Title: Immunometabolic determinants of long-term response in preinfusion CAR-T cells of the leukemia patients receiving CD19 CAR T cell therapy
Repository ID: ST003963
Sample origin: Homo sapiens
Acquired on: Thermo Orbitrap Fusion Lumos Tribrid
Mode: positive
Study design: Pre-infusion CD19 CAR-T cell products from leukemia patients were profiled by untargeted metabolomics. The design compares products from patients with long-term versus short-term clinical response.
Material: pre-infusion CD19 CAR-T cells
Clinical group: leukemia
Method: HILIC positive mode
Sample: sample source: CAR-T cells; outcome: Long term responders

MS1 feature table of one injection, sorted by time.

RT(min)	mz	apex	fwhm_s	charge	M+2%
11.03	90.0913	6.7e5	4	1	-
11.03	111.0552	3.9e5	6	-	-
11.06	171.0764	1.1e5	59	-	-
11.07	96.0443	6.2e5	7	-	-
11.08	129.1022	5.4e5	10	-	-
11.08	116.0705	1.7e5	97	-	-
11.08	161.0920	1.3e5	59	-	-
11.09	126.0549	4.3e5	6	-	-
11.11	96.0443	7.0e5	4	-	-
11.11	90.0913	6.8e5	5	-	-
11.11	104.0706	4.2e5	51	-	-
11.14	90.0913	6.6e5	2	-	-
11.14	100.0757	3.8e5	43	-	-
11.15	141.9833	1.6e5	57	-	-
11.16	95.0603	3.3e5	66	-	-
11.16	87.0917	8.6e5	22	-	-
11.16	187.1442	1.2e5	77	-	-
11.17	74.0964	7.9e5	7	-	-
11.17	137.0709	1.8e5	25	-	-
11.17	114.0549	1.7e5	68	-	-
11.19	354.8669	1.7e5	54	-	-
11.21	126.0550	4.1e5	30	-	-
11.22	96.0443	6.9e5	5	-	-
11.22	157.0972	2.6e5	102	-	-
11.22	332.8851	1.4e5	51	-	-
11.22	199.1693	1.2e5	59	-	-
11.23	90.0913	6.9e5	5	-	-
11.23	145.1336	6.1e5	96	-	-
11.23	127.0866	5.2e5	5	1	-
11.23	282.0137	1.2e5	51	-	-
11.24	74.0964	7.4e5	7	-	-
11.24	152.0473	5.8e5	59	-	-
11.24	114.1106	1.8e5	78	-	-
11.26	90.0913	6.4e5	4	1	-
11.26	218.9843	5.6e5	44	-	-
11.26	177.9577	2.3e5	44	-	-
11.27	275.9346	4.5e5	49	-	-
11.27	335.9469	1.4e5	30	-	-
11.27	112.9784	1.1e5	34	-	-
11.28	104.9923	1.8e5	59	-	-
11.29	143.9948	1.2e5	33	-	-
11.30	158.0125	1.6e6	41	-	-
11.30	141.0052	2.3e5	41	-	-
11.31	237.9789	3.6e5	43	-	-
11.31	97.9913	2.3e5	38	-	-
11.32	180.9785	5.8e5	41	-	-
11.32	163.1329	1.3e5	57	-	-
11.32	111.0552	4.2e5	10	-	-
11.32	262.9816	2.1e5	36	-	-
11.32	214.9876	1.7e5	52	-	-
11.32	315.9641	1.3e5	41	-	-
11.33	297.9913	3.7e5	29	1	-
11.33	177.0071	1.0e5	31	-	-
11.34	139.0502	1.2e5	41	-	-
11.35	90.0913	6.4e5	3	-	-
11.35	234.9069	1.4e5	54	-	-
11.36	199.9990	1.7e5	57	-	-
11.37	151.0965	2.8e5	58	-	-
11.37	93.0213	2.5e5	59	-	-
11.40	200.0231	1.1e6	40	1	-
11.40	83.0603	5.4e5	29	-	-
11.40	313.9637	2.2e5	32	-	-
11.40	195.9683	2.2e5	46	-	-
11.40	256.9645	1.1e5	30	-	-
11.41	74.0964	7.4e5	7	-	-
11.41	111.0552	4.0e5	3	-	-
11.42	218.9342	2.3e5	42	-	-
11.44	256.8899	1.7e5	47	-	-
11.44	351.9193	1.2e5	30	-	-
11.45	193.9301	2.1e5	57	-	-
11.45	98.9752	2.0e5	38	-	-
11.45	234.9567	1.9e5	54	-	-
11.45	139.0179	1.2e5	23	-	-
11.45	154.0050	1.1e5	38	-	-
11.46	74.0964	7.7e5	11	1	-
11.46	199.0391	1.2e5	35	-	-
11.48	173.9848	3.2e5	42	-	-
11.48	196.9509	2.2e5	49	-	-
11.48	149.0710	1.2e5	69	-	-
11.49	197.0008	1.4e6	43	-	-
11.49	87.0917	9.1e5	4	-	-
11.49	153.9789	1.5e5	33	-	-
11.49	338.9676	1.4e5	28	-	-
11.50	90.0913	6.9e5	12	-	-
11.50	96.0443	6.6e5	9	-	-
11.50	137.0709	1.7e5	24	-	-
11.50	253.9512	1.6e5	50	-	-
11.51	113.9636	1.2e5	28	-	-
11.51	123.0553	1.5e6	57	1	-
11.51	87.0916	8.9e5	3	-	-
11.51	156.9777	1.2e5	31	-	-
11.51	313.8891	1.1e5	39	-	-
11.53	113.0709	4.7e5	68	-	-
11.53	158.9725	1.2e5	34	-	-
11.53	96.0443	7.0e5	3	-	-
11.56	125.0363	1.9e5	64	-	-
11.56	125.0557	1.2e5	57	-	-
11.57	96.0443	6.2e5	5	-	-
11.57	98.0713	2.5e5	3	-	-
11.57	228.2324	1.7e5	6	-	-
11.57	97.0647	1.6e5	44	-	-
11.59	228.1959	1.6e5	8	-	-
11.59	178.1227	1.2e5	58	-	-
11.60	274.2741	4.0e5	6	1	-
11.60	288.2535	3.4e5	7	1	-
11.60	169.0859	1.5e5	57	-	-
11.60	131.1623	1.4e5	45	-	-
11.60	164.9300	1.1e5	6	-	-
11.60	111.0803	1.1e5	16	-	-
11.60	438.3790	1.0e5	8	-	-
11.61	352.3211	1.9e5	5	1	-
11.61	211.1329	1.1e5	12	-	-
11.61	137.0960	1.1e5	35	-	-
11.61	123.0804	3.1e5	46	-	-
11.61	256.2999	1.2e5	8	-	-
11.61	391.2843	1.1e5	7	-	-
11.61	290.2691	1.1e5	6	-	-
11.61	214.2530	1.0e5	5	-	-
11.64	100.0631	4.9e5	6	-	-
11.64	72.0682	2.2e5	6	-	-
11.67	117.0658	1.6e5	9	-	-
11.67	75.0553	1.1e5	7	-	-
11.67	142.0975	1.0e5	8	-	-
11.68	90.0913	6.7e5	4	1	-
11.68	83.0603	6.6e5	2	-	-
11.68	96.0443	6.6e5	4	-	-
11.68	104.0706	4.6e5	18	-	-
11.68	101.1073	3.8e5	86	1	-
11.68	88.0757	3.0e5	10	-	-
11.68	112.0869	2.6e5	7	-	-
11.68	102.0549	2.3e5	8	-	-
11.68	72.0807	2.1e5	8	-	-
11.68	126.0662	1.5e5	19	-	-
11.68	115.1229	1.4e5	20	-	-
11.68	89.0709	1.2e5	16	-	-
11.68	178.1087	1.1e5	6	-	-
11.69	87.0916	1.6e6	10	1	-
11.69	123.0553	1.5e6	67	-	-
11.69	129.1022	7.5e5	10	1	-
11.69	99.0552	6.4e5	7	1	-
11.69	145.0972	5.6e5	95	-	-
11.69	126.1025	5.5e5	7	1	-
11.69	111.0916	5.1e5	8	-	-
11.69	128.1182	4.3e5	7	-	-
11.69	103.0866	2.8e5	8	-	-
11.69	109.0760	2.1e5	15	-	-
11.69	99.0916	1.7e5	8	-	-
11.69	171.1128	1.7e5	16	-	-
11.69	130.0975	1.5e5	6	-	-
11.69	119.0815	1.4e5	8	-	-
11.70	140.0818	7.6e5	5	-	-
11.70	101.0709	6.6e5	7	1	-
11.70	197.1034	4.4e5	6	-	-
11.70	97.0760	3.9e5	16	-	-
11.70	122.0713	3.7e5	7	-	-
11.70	143.0815	3.6e5	104	-	-
11.70	179.0928	3.1e5	6	-	-
11.70	87.0553	2.6e5	79	-	-
11.70	110.0712	2.6e5	9	-	-
11.70	137.0821	2.4e5	6	-	-
11.70	163.0978	2.4e5	5	-	-
11.70	74.0600	2.3e5	9	-	-
11.70	99.0682	2.0e5	4	-	-
11.70	100.0392	1.9e5	6	-	-
11.70	143.1179	1.8e5	91	-	-
11.70	196.1192	1.6e5	6	-	-
11.70	96.0682	1.6e5	4	-	-
11.70	131.0815	1.5e5	88	-	-
11.70	202.1081	1.5e5	8	-	-
11.70	96.0556	1.3e5	10	-	-
11.70	157.1335	1.3e5	15	-	-
11.70	85.0396	1.1e5	8	-	-
11.71	127.0866	8.8e5	19	-	-
11.71	111.0552	4.7e5	22	1	-
11.71	201.1234	4.5e5	102	-	-
11.71	110.0600	2.3e5	20	-	-
11.72	115.0865	1.3e6	93	-	-
11.72	173.1284	1.1e6	20	-	-
11.72	169.0971	1.7e5	25	-	-
11.73	85.0760	1.1e6	8	1	-
11.73	90.0913	6.2e5	13	-	-
11.73	113.0709	5.5e5	18	-	-
11.73	153.1135	2.0e5	8	-	-
11.73	141.1022	1.3e5	20	-	-
11.73	139.0865	1.2e5	87	-	-
11.73	116.1069	1.1e5	44	-	-
11.74	187.1078	3.2e5	20	-	-
11.74	150.0914	1.7e5	49	-	-
11.75	122.0964	1.6e6	68	-	-
11.75	215.1390	1.5e5	20	-	-
11.76	74.0964	5.5e5	4	-	-
11.81	680.4797	1.3e5	11	1	-
11.82	663.4535	5.5e5	11	1	12
11.84	137.0708	1.5e5	10	-	-
11.85	83.0603	6.3e5	5	-	-
11.85	104.0706	3.6e5	9	-	-
11.85	100.0756	3.0e5	2	-	-
11.86	74.0964	5.8e5	8	-	-
11.88	83.0603	5.7e5	3	-	-
11.89	122.0964	1.5e6	11	-	-
11.91	124.0869	6.5e5	3	-	-
11.91	96.0443	4.8e5	7	-	-
11.93	142.9481	4.5e5	35	-	-
11.94	74.0964	5.6e5	8	1	-
11.95	83.0603	5.5e5	4	-	-
11.99	98.0712	8.0e5	2	-	-
11.99	124.0868	5.6e5	2	-	-
12.00	137.0708	1.2e5	4	-	-
12.02	124.0869	5.3e5	2	-	-
12.02	164.9300	1.5e5	32	-	-
12.04	83.0603	6.1e5	4	-	-
12.04	96.0443	3.7e5	14	-	-
12.07	98.0712	5.4e5	2	-	-
12.07	124.0869	5.2e5	2	-	-
12.08	83.0603	5.3e5	3	-	-
12.13	74.0964	6.6e5	3	-	-
12.13	83.0603	5.9e5	4	-	-
12.17	85.0760	1.3e6	5	1	-
12.17	140.0818	2.8e5	4	-	-
12.17	126.1025	1.9e5	5	-	-
12.17	110.0712	1.8e5	6	-	-
12.17	128.1182	1.4e5	5	-	-
12.20	87.0916	4.6e5	42	-	-
12.21	74.0964	6.4e5	4	-	-
12.21	83.0603	5.7e5	4	-	-
12.21	178.2832	1.2e5	2	-	-
12.22	137.0708	1.3e5	14	-	-
12.25	85.0760	1.1e6	2	-	-
12.27	74.0964	6.4e5	4	-	-
12.28	178.2836	1.3e5	2	-	-
12.30	124.0869	1.5e6	2	-	-
12.30	98.0712	1.1e6	6	-	-
12.30	83.0603	6.0e5	18	-	-
12.33	126.1025	2.9e5	3	-	-
12.33	112.0868	1.9e5	2	-	-
12.34	74.0964	6.3e5	4	-	-
12.35	178.2845	1.7e5	2	-	-
12.36	122.0964	1.3e6	6	-	-
12.39	124.0869	1.3e6	3	1	-
12.39	98.0712	9.4e5	3	-	-
12.39	107.9667	1.1e5	74	-	-
12.40	85.0760	1.2e6	3	-	-
12.41	74.0964	6.6e5	4	-	-
12.46	124.0867	3.2e5	2	-	-
12.48	74.0964	7.0e5	5	1	-
12.48	85.0760	7.0e5	2	-	-
12.49	124.0869	1.1e6	2	-	-
12.53	124.0869	8.7e5	2	-	-
12.60	74.0964	6.9e5	8	-	-
12.62	131.1178	7.6e5	3	-	-
12.63	124.0869	1.3e6	2	1	-
12.63	98.0712	8.5e5	2	-	-
12.63	83.0603	6.1e5	8	1	-
12.63	140.0818	2.3e5	2	-	-
12.64	100.0756	3.8e5	47	-	-
12.65	122.0964	1.4e6	20	-	-
12.66	131.1178	7.4e5	3	-	-
12.67	124.0869	8.9e5	2	-	-
12.67	98.0712	4.6e5	2	-	-
12.71	98.0712	8.3e5	3	-	-
12.72	122.0964	1.4e6	3	-	-
12.78	124.0869	9.7e5	2	-	-
12.78	98.0712	4.8e5	2	-	-
12.79	85.0760	7.6e5	2	-	-
12.79	83.0603	6.1e5	17	-	-
12.82	123.0553	8.4e5	11	-	-
12.82	131.1178	7.4e5	10	-	-
12.86	85.0760	7.5e5	2	-	-
12.86	124.0869	7.1e5	6	-	-
12.86	253.0214	1.1e5	4	-	-
12.87	100.0756	4.8e5	14	-	-
12.90	123.0552	7.9e5	2	-	-
12.90	131.1178	6.8e5	2	-	-
12.92	74.0964	7.7e5	17	-	-
12.94	137.0708	1.3e5	43	-	-
12.95	123.0552	7.7e5	3	-	-
12.99	123.0552	8.2e5	2	-	-
13.00	74.0964	8.9e5	3	-	-
13.00	131.1178	7.6e5	4	-	-
13.01	85.0759	1.6e6	3	-	-
13.02	124.0869	1.4e6	3	-	-
13.05	100.0756	6.1e5	14	-	-
13.07	131.1178	7.1e5	7	-	-
13.07	124.0869	6.6e5	2	-	-
13.10	124.0869	1.4e6	3	-	-
13.10	98.0712	7.7e5	4	-	-
13.11	137.0708	1.2e5	9	-	-
13.15	124.0523	9.4e5	18	-	-
13.16	74.0964	9.2e5	12	-	-
13.16	131.1178	7.5e5	111	-	-
13.19	98.0712	8.7e5	4	-	-
13.19	140.0818	2.2e5	5	-	-
13.21	85.0760	1.5e6	4	-	-
13.24	163.0978	1.1e5	4	-	-
13.28	123.0553	7.2e5	7	-	-
13.31	98.0711	5.2e5	2	-	-
13.33	98.0712	7.2e5	2	-	-
13.42	124.0523	8.3e5	2	-	-
13.43	83.0603	9.6e5	34	-	-
13.43	140.0817	3.8e5	2	-	-
13.43	122.0713	3.5e5	2	-	-
13.43	110.0712	3.1e5	5	-	-
13.43	163.0978	2.4e5	4	-	-
13.43	126.1025	1.6e5	6	-	-
13.43	136.0869	1.2e5	5	-	-
13.43	149.0822	1.2e5	6	-	-
13.43	119.0815	1.1e5	4	-	-
13.50	124.0523	9.2e5	11	-	-
13.51	123.0553	7.8e5	13	1	-
13.53	83.0603	8.8e5	2	-	-
13.53	110.0712	4.0e5	3	-	-
13.53	122.0713	3.8e5	3	-	-
13.55	113.1072	8.8e5	26	-	-
13.55	123.0553	7.6e5	4	-	-
13.60	83.0603	1.1e6	6	-	-
13.60	123.0553	7.6e5	17	-	-
13.60	113.0709	6.8e5	7	-	-
13.60	140.0818	4.9e5	2	-	-
13.60	163.0977	2.7e5	3	-	-
13.60	112.0868	2.4e5	3	-	-
13.60	97.0760	4.8e5	35	-	-
13.60	178.2854	1.1e5	4	-	-
13.61	74.0964	1.2e6	21	-	-
13.68	99.0552	8.8e5	4	-	-
13.68	101.0709	7.1e5	3	-	-
13.68	140.0818	4.5e5	3	-	-
13.68	163.0978	2.9e5	6	-	-
13.68	112.0869	1.9e5	7	-	-
13.68	86.0838	1.7e5	7	-	-
13.70	86.0793	1.2e5	7	-	-
13.70	158.0924	1.1e5	7	-	-
13.74	74.0964	1.2e6	3	-	-
13.75	110.0712	3.2e5	3	-	-
13.75	122.0713	2.9e5	3	-	-
13.80	125.1073	1.4e6	39	-	-
13.85	125.0902	3.4e5	14	-	-
13.88	101.0709	1.1e6	2	-	-
13.88	140.0818	5.8e5	2	-	-
13.88	86.0838	2.8e5	5	-	-
13.88	119.0815	2.6e5	5	-	-
13.88	126.1025	1.7e5	11	-	-
13.88	153.1135	1.3e5	5	-	-
13.88	96.0555	1.1e5	9	-	-
13.89	113.1072	8.0e5	4	-	-
13.91	124.0523	8.9e5	7	-	-
13.92	113.0709	7.7e5	4	-	-
13.93	83.0603	1.2e6	20	-	-
13.93	122.0713	3.0e5	11	-	-
13.93	565.5662	1.3e5	62	-	-
13.99	101.0345	1.2e5	18	-	-
14.00	178.2840	1.3e5	26	-	-
14.03	140.0818	3.7e5	3	-	-
14.04	83.0603	1.3e6	5	1	-
14.04	113.0709	1.1e6	3	-	-
14.04	99.0553	9.7e5	3	-	-
14.04	96.0556	1.3e5	6	-	-
14.05	124.0523	8.3e5	10	-	-
14.06	137.0457	1.1e5	95	-	-
14.08	171.1491	4.0e5	201	-	-
14.10	74.0964	1.5e6	23	-	-
14.14	98.0712	1.4e6	2	-	-
14.14	83.0603	1.2e6	5	-	-
14.14	101.0709	7.4e5	2	-	-
14.14	140.0817	4.6e5	2	-	-
14.14	110.0712	4.6e5	2	-	-
14.14	122.0713	3.3e5	3	-	-
14.16	113.1072	9.0e5	12	-	-
14.16	124.0523	7.9e5	10	-	-
14.17	122.0713	3.6e5	3	-	-
14.18	110.0712	2.9e5	5	-	-
14.22	98.0712	1.5e6	3	-	-
14.27	98.0712	6.8e5	2	-	-
14.28	113.1072	8.7e5	4	-	-
14.31	113.1072	8.6e5	4	-	-
14.31	118.0651	3.0e5	131	-	-
14.32	98.0712	1.4e6	2	-	-
14.32	97.0760	7.1e5	29	-	-
14.32	140.0818	3.1e5	2	-	-
14.36	113.0709	1.4e6	2	-	-
14.36	81.0447	1.2e6	2	-	-
14.36	99.0552	1.1e6	2	-	-
14.36	140.0818	8.0e5	2	-	-
14.36	101.0709	6.9e5	2	-	-
14.36	122.0713	5.2e5	2	-	-
14.36	110.0712	3.9e5	3	-	-
14.36	126.1025	2.6e5	3	-	-
14.36	126.0662	1.9e5	5	-	-
14.36	74.0600	1.7e5	5	-	-
14.36	120.0556	1.4e5	6	-	-
14.36	107.0603	1.1e5	34	-	-
14.39	113.1072	8.9e5	11	-	-
14.39	138.0913	7.1e5	62	-	-
14.44	98.0712	1.3e6	2	-	-
14.44	101.0709	7.4e5	3	-	-
14.44	114.0913	7.0e5	94	1	-
14.44	140.0818	3.3e5	10	-	-
14.47	122.0713	3.3e5	6	-	-
14.47	112.0869	3.0e5	4	-	-
14.55	112.0869	2.6e5	3	-	-
14.56	98.0712	9.2e5	2	-	-
